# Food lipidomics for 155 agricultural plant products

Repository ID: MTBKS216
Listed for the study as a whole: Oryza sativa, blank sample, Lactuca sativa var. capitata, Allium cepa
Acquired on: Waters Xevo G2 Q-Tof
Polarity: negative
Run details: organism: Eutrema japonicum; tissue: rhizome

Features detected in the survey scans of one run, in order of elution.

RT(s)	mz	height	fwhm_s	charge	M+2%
372	714.614	3.8e2	4	-	-
372	904.698	2.4e2	3	-	-
373	1440.912	2.3e2	3	-	-
373	716.612	2.3e2	1	-	-
373	751.676	1.7e2	2	-	-
373	672.471	2.6e2	5	-	-
373	754.419	1.7e2	3	-	-
373	670.452	3.4e2	2	-	-
373	745.642	1.8e2	3	-	-
373	1029.763	4.5e2	4	-	-
374	902.687	3.9e2	2	-	-
374	121.043	3.4e2	2	-	-
374	142.878	3.0e2	2	-	-
374	106.043	2.3e2	1	-	-
374	159.976	1.6e2	1	-	-
374	691.426	4.2e2	1	-	-
375	878.668	3.9e2	2	-	-
375	1030.757	3.6e2	2	-	-
375	854.646	2.8e2	2	-	-
375	902.670	5.6e2	3	-	-
375	925.639	1.9e2	2	-	-
375	1415.915	1.4e2	3	-	-
375	697.480	5.8e2	7	-	-
375	1463.916	2.5e2	3	-	-
375	944.737	2.3e2	2	-	-
375	937.651	2.0e2	2	-	-
375	825.653	2.0e2	2	-	-
375	144.882	4.3e2	2	-	-
375	691.443	3.6e2	3	-	-
375	320.723	2.0e2	3	-	-
376	142.883	2.6e2	3	-	-
376	1464.903	1.7e2	2	-	-
376	904.663	2.4e2	2	-	-
376	122.034	1.6e2	2	-	-
376	924.696	1.4e2	4	-	-
376	908.646	1.7e2	3	-	-
377	696.472	4.1e2	4	-	-
377	1539.888	3.0e2	2	-	-
377	672.461	2.6e2	2	-	-
377	137.008	2.2e2	1	-	-
377	756.432	1.9e2	3	-	-
377	855.654	1.4e2	2	-	-
377	903.672	4.0e2	2	-	-
377	952.562	2.3e2	2	-	-
377	322.717	2.0e2	1	-	-
377	102.934	1.7e2	2	-	-
378	299.197	4.1e2	1	-	-
378	324.715	1.9e2	3	-	-
378	887.697	3.7e2	1	-	-
378	219.845	2.7e2	4	-	-
378	671.471	4.1e2	2	-	-
378	720.968	2.1e2	2	-	-
378	866.674	1.5e2	3	-	-
378	669.458	5.8e2	2	-	-
378	148.051	4.8e2	1	-	-
378	1444.937	3.6e2	1	-	-
378	854.667	2.8e2	6	-	-
379	1463.922	3.4e2	2	-	-
379	142.881	2.3e2	3	-	-
379	136.051	1.8e2	4	-	-
379	106.037	1.2e2	1	-	-
379	257.821	1.5e2	2	-	-
380	693.441	4.2e2	3	-	-
380	698.481	2.3e2	5	-	-
380	940.564	2.1e2	2	-	-
380	1439.921	1.5e2	2	-	-
380	322.710	2.6e2	2	-	-
380	324.714	1.6e2	2	-	-
380	1057.750	1.5e2	2	-	-
380	968.747	3.9e2	2	-	-
380	199.808	2.6e2	5	-	-
380	485.282	1.6e2	3	-	-
380	200.856	2.6e2	3	-	-
380	855.670	2.0e2	3	-	-
381	826.565	3.0e2	1	-	-
381	101.936	2.0e2	2	-	-
381	694.450	2.1e2	4	-	-
381	670.458	4.4e2	2	-	-
381	151.051	1.4e2	4	-	-
381	692.439	1.8e2	2	-	-
381	1464.925	1.2e2	2	-	-
382	187.945	1.5e2	2	-	-
382	800.543	1.4e2	3	-	-
382	322.715	3.8e2	3	-	-
382	726.671	3.6e2	2	-	-
382	1463.894	1.8e2	5	-	-
382	842.667	3.2e2	2	-	-
382	716.637	1.5e2	3	-	-
382	1417.908	1.2e2	3	-	-
383	195.813	3.8e2	9	-	-
383	123.061	2.9e2	2	-	-
383	162.891	1.8e2	2	-	-
383	320.723	4.1e2	4	-	-
383	758.475	2.5e2	3	-	-
383	101.938	4.2e2	2	-	-
384	142.886	2.3e2	3	-	-
384	324.714	2.4e2	2	-	-
384	130.042	1.9e2	2	-	-
384	221.846	1.7e2	3	-	-
384	159.973	1.6e2	2	-	-
384	696.464	3.9e2	3	-	-
384	1083.776	2.3e2	2	-	-
384	840.653	4.5e2	3	-	-
384	1083.763	3.6e2	2	-	-
384	754.446	1.2e2	2	-	-
385	672.468	4.2e2	2	-	-
385	1418.911	1.4e2	3	-	-
385	670.457	3.3e2	1	-	-
385	221.840	1.8e2	1	-	-
385	852.644	5.9e2	2	-	-
385	828.657	3.0e2	2	-	-
385	1443.914	2.6e2	2	-	-
385	769.681	1.4e2	2	-	-
385	756.658	4.4e2	5	-	-
385	691.433	4.1e2	3	-	-
385	841.663	3.8e2	3	-	-
385	162.898	1.6e2	4	-	-
386	148.053	1.9e2	2	-	-
386	322.725	1.9e2	3	-	-
386	121.039	1.8e2	2	-	-
386	197.813	5.7e2	3	-	-
386	199.807	2.6e2	2	-	-
386	257.820	2.0e2	1	-	-
386	756.451	1.7e2	3	-	-
386	853.642	5.1e2	4	1	-
386	696.476	4.6e2	7	-	-
386	123.057	1.4e2	3	-	-
387	219.845	3.5e2	4	-	-
387	318.723	2.9e2	1	-	-
387	119.032	2.0e2	2	-	-
387	221.845	1.8e2	1	-	-
387	786.674	1.3e2	2	-	-
387	730.639	2.6e2	4	-	-
388	672.466	4.0e2	2	-	-
388	840.638	1.9e2	3	-	-
388	691.432	4.2e2	2	-	-
388	828.630	2.0e2	2	-	-
388	755.436	1.8e2	1	-	-
388	322.720	2.6e2	2	-	-
388	134.893	2.1e2	1	-	-
389	148.051	1.4e2	2	-	-
389	1442.931	4.4e2	2	-	-
389	672.487	2.6e2	3	-	-
389	142.885	2.4e2	2	-	-
389	144.923	1.4e2	2	-	-
389	867.666	1.3e2	2	-	-
390	1441.954	5.3e2	1	-	-
390	697.483	5.1e2	5	-	-
390	874.689	4.9e2	1	-	-
390	694.446	2.5e2	1	-	-
390	116.931	1.2e2	4	-	-
390	109.046	3.8e2	3	-	-
390	696.467	3.6e2	2	-	-
390	1466.894	1.8e2	2	-	-
390	136.055	1.4e2	3	-	-
390	257.821	1.3e2	3	-	-
390	721.460	1.2e2	2	-	-
390	873.683	4.2e2	2	-	-
390	698.486	1.8e2	2	-	-
391	1446.953	2.9e2	6	-	-
391	159.977	2.8e2	5	-	-
391	322.717	2.6e2	2	-	-
391	766.640	1.2e2	2	-	-
391	320.717	3.7e2	4	-	-
392	691.442	4.8e2	3	1	-
392	101.935	3.1e2	3	-	-
392	187.944	2.5e2	3	-	-
392	221.844	1.8e2	3	-	-
392	696.478	5.2e2	4	-	-
392	318.721	4.1e2	1	-	-
393	1445.940	5.8e2	2	-	-
393	299.206	3.6e2	3	-	-
393	191.021	2.8e2	2	-	-
393	135.044	1.2e2	2	-	-
393	1417.894	1.7e2	3	-	-
393	107.025	1.5e2	3	-	-
394	693.454	5.2e2	8	-	-
394	257.819	2.8e2	2	-	-
394	121.042	2.4e2	3	-	-
394	843.661	1.8e2	1	-	-
394	856.679	2.5e2	6	-	-
394	182.840	1.9e2	2	-	-
394	692.447	1.9e2	1	-	-
394	130.042	1.7e2	3	-	-
394	1465.904	1.7e2	2	-	-
394	671.468	4.9e2	6	1	20
394	769.368	1.5e2	2	-	-
395	1441.909	2.5e2	2	-	-
395	694.452	3.9e2	2	-	-
395	670.452	3.0e2	3	-	-
395	1031.781	1.4e2	2	-	-
395	698.479	1.3e2	2	-	-
395	765.623	5.6e2	3	-	-
395	842.660	5.1e2	2	-	-
395	197.813	3.3e2	3	-	-
395	197.807	4.0e2	4	-	-
395	221.842	4.0e2	3	-	-
396	732.458	1.7e2	2	-	-
396	123.055	1.6e2	1	-	-
396	219.848	4.1e2	3	-	-
396	159.980	2.3e2	3	-	-
396	799.590	1.4e2	2	-	-
396	150.065	1.2e2	2	-	-
396	320.717	3.0e2	4	-	-
396	696.471	2.8e2	1	-	-
396	195.811	4.9e2	3	-	-
397	843.651	2.0e2	3	-	-
397	1227.890	2.1e2	3	-	-
397	144.021	1.3e2	2	-	-
397	1445.950	1.6e2	3	-	-
397	243.901	1.2e2	2	-	-
398	101.936	2.5e2	2	-	-
398	826.590	2.0e2	2	-	-
398	121.044	1.6e2	5	-	-
398	699.495	3.5e2	2	-	-
398	221.845	3.2e2	3	-	-
398	1420.922	1.9e2	2	-	-
398	299.205	3.4e2	2	-	-
398	696.466	3.7e2	4	-	-
398	322.716	3.0e2	1	-	-
398	698.478	1.7e2	2	-	-
399	195.814	5.1e2	2	-	-
399	889.692	1.7e2	3	-	-
399	134.895	1.3e2	2	-	-
399	144.927	1.3e2	3	-	-
399	754.430	3.6e2	1	-	-
399	142.880	2.0e2	2	-	-
399	793.421	1.5e2	2	-	-
399	144.883	3.9e2	4	-	-
399	146.967	2.1e2	6	-	-
399	742.648	2.6e2	2	-	-
399	692.438	2.1e2	4	-	-
400	134.041	2.1e2	3	-	-
400	752.681	4.7e2	3	-	-
400	697.473	4.7e2	2	-	-
400	261.892	1.4e2	2	-	-
400	136.052	1.9e2	2	-	-
400	672.464	1.4e2	2	-	-
401	164.835	2.6e2	2	-	-
401	142.883	2.0e2	7	-	-
401	673.492	1.3e2	1	-	-
401	162.895	1.4e2	2	-	-
401	758.464	2.8e2	2	-	-
401	320.726	2.1e2	2	-	-
401	324.716	3.2e2	2	-	-
401	219.846	2.9e2	4	-	-
401	1420.945	1.2e2	3	-	-
402	111.018	1.8e2	2	-	-
402	146.969	1.8e2	2	-	-
402	146.878	1.3e2	1	-	-
402	139.011	1.2e2	4	-	-
402	101.939	2.1e2	2	-	-
402	182.837	1.6e2	2	-	-
402	136.894	2.7e2	2	-	-
402	1446.940	3.3e2	1	-	-
403	696.477	4.4e2	3	-	-
403	195.814	3.6e2	5	-	-
403	826.560	1.8e2	3	-	-
403	320.720	3.3e2	1	-	-
403	691.435	5.0e2	4	-	-
403	672.478	1.2e2	3	-	-
404	219.845	3.2e2	3	-	-
404	159.976	1.3e2	3	-	-
404	197.811	3.2e2	3	-	-
404	137.030	1.6e2	2	-	-
404	131.039	1.6e2	3	-	-
405	299.200	3.4e2	2	-	-
405	199.809	3.1e2	2	-	-
405	1483.930	2.1e2	3	-	-
405	148.055	1.7e2	1	-	-
406	1485.952	2.0e2	1	-	-
406	669.465	5.7e2	2	-	-
406	324.722	1.2e2	2	-	-
406	159.980	2.5e2	2	-	-
406	144.878	2.5e2	1	-	-
406	868.683	2.8e2	1	-	-
406	144.926	1.5e2	2	-	-
407	696.459	4.7e2	2	-	-
407	697.486	4.5e2	3	-	-
407	320.720	3.4e2	3	-	-
407	101.933	2.1e2	2	-	-
407	322.712	2.5e2	3	-	-
407	280.914	1.3e2	2	-	-
407	134.899	1.5e2	2	-	-
408	219.849	3.8e2	3	-	-
408	159.976	2.5e2	2	-	-
408	221.843	3.0e2	3	-	-
408	1447.948	3.3e2	2	-	-
408	146.880	1.2e2	2	-	-
408	670.453	3.9e2	3	-	-
408	759.455	1.9e2	1	-	-
408	135.041	1.9e2	1	-	-
408	160.845	1.6e2	3	-	-
409	1443.924	2.4e2	2	-	-
409	146.967	1.9e2	2	-	-
409	795.400	1.3e2	3	-	-
409	691.439	4.7e2	8	-	-
409	693.445	4.3e2	1	-	-
409	127.051	3.8e2	2	-	-
409	696.473	3.4e2	6	-	-
409	868.690	2.0e2	2	-	-
409	1445.944	4.7e2	4	-	-
409	195.813	4.4e2	3	-	-
409	144.882	4.4e2	2	-	-
409	148.052	2.6e2	2	-	-
410	102.935	1.7e2	3	-	-
410	162.891	1.6e2	2	-	-
410	857.680	1.4e2	4	-	-
410	261.890	1.2e2	4	-	-
410	121.043	2.6e2	4	-	-
410	1229.898	3.7e2	2	-	-
410	197.807	3.4e2	2	-	-
411	221.842	1.5e2	2	-	-
411	692.434	1.9e2	2	-	-
411	134.894	1.3e2	1	-	-
411	299.204	3.7e2	7	-	-
411	106.042	1.8e2	4	-	-
412	669.452	5.7e2	7	-	-
412	286.760	2.0e2	2	-	-
412	101.933	1.4e2	2	-	-
412	322.715	4.2e2	8	-	-
412	320.715	3.1e2	5	-	-
412	324.719	1.6e2	3	-	-
412	182.840	1.7e2	3	-	-
412	148.057	2.4e2	2	-	-
412	146.971	1.5e2	4	-	-
413	697.484	5.3e2	2	-	-
413	824.544	3.1e2	2	-	-
413	299.199	2.6e2	2	-	-
413	694.452	3.6e2	3	-	-
413	1443.927	2.6e2	2	-	-
413	822.543	1.9e2	2	-	-
413	694.463	2.1e2	2	-	-
413	144.883	2.9e2	2	-	-
413	221.840	2.7e2	3	-	-
413	732.460	2.3e2	3	-	-
414	109.042	4.7e2	3	-	-
414	826.559	2.3e2	3	-	-
414	261.905	2.0e2	1	-	-
414	698.481	1.4e2	2	-	-
414	159.979	5.4e2	1	-	-
414	1446.946	2.5e2	2	-	-
414	430.628	1.5e2	3	-	-
414	121.042	1.5e2	3	-	-
415	123.058	1.3e2	4	-	-
415	299.200	4.5e2	1	-	-
415	697.490	3.7e2	2	-	-
415	142.887	2.8e2	3	-	-
415	864.636	1.7e2	3	-	-
415	671.470	5.5e2	2	1	-
415	756.442	2.0e2	1	-	-
416	670.469	1.4e2	1	-	-
416	137.011	2.5e2	2	-	-
416	697.478	4.5e2	2	-	-
417	318.725	2.8e2	2	-	-
417	197.810	5.2e2	3	-	-
417	136.052	1.6e2	5	-	-
418	299.203	4.6e2	2	-	-
418	101.937	1.7e2	2	-	-
418	144.025	1.4e2	2	-	-
418	201.960	1.9e2	1	-	-
418	320.719	3.1e2	1	-	-
419	693.457	5.9e2	3	1	-
419	221.847	3.5e2	3	-	-
419	257.818	2.1e2	2	-	-
419	697.484	3.0e2	2	-	-
419	243.904	2.0e2	2	-	-
419	1445.946	1.3e2	1	-	-
419	672.476	1.5e2	3	-	-
419	182.838	1.8e2	6	-	-
420	106.044	1.4e2	3	-	-
420	195.812	5.1e2	4	-	-
420	1421.946	2.2e2	2	-	-
420	123.059	2.2e2	1	-	-
420	210.851	1.2e2	2	-	-
420	322.716	3.8e2	3	-	-
420	299.205	3.0e2	2	-	-
421	691.437	4.1e2	5	-	-
421	144.880	3.8e2	2	-	-
421	696.471	4.2e2	6	-	-
421	134.897	2.1e2	1	-	-
421	106.040	1.5e2	2	-	-
421	219.845	3.6e2	2	-	-
421	142.882	2.6e2	4	-	-
421	771.378	1.4e2	2	-	-
422	671.466	5.9e2	3	-	-
422	759.446	2.5e2	2	-	-
422	146.964	2.7e2	2	-	-
422	134.035	1.2e2	3	-	-
422	123.058	1.2e2	3	-	-
422	320.713	3.1e2	2	-	-
423	763.453	1.4e2	2	-	-
423	112.988	2.0e2	2	-	-
423	200.861	1.5e2	7	-	-
423	219.848	2.8e2	5	-	-
423	1448.945	1.9e2	2	-	-
424	101.935	3.5e2	2	-	-
424	257.820	2.0e2	2	-	-
424	159.980	1.8e2	4	-	-
424	142.886	2.7e2	3	-	-
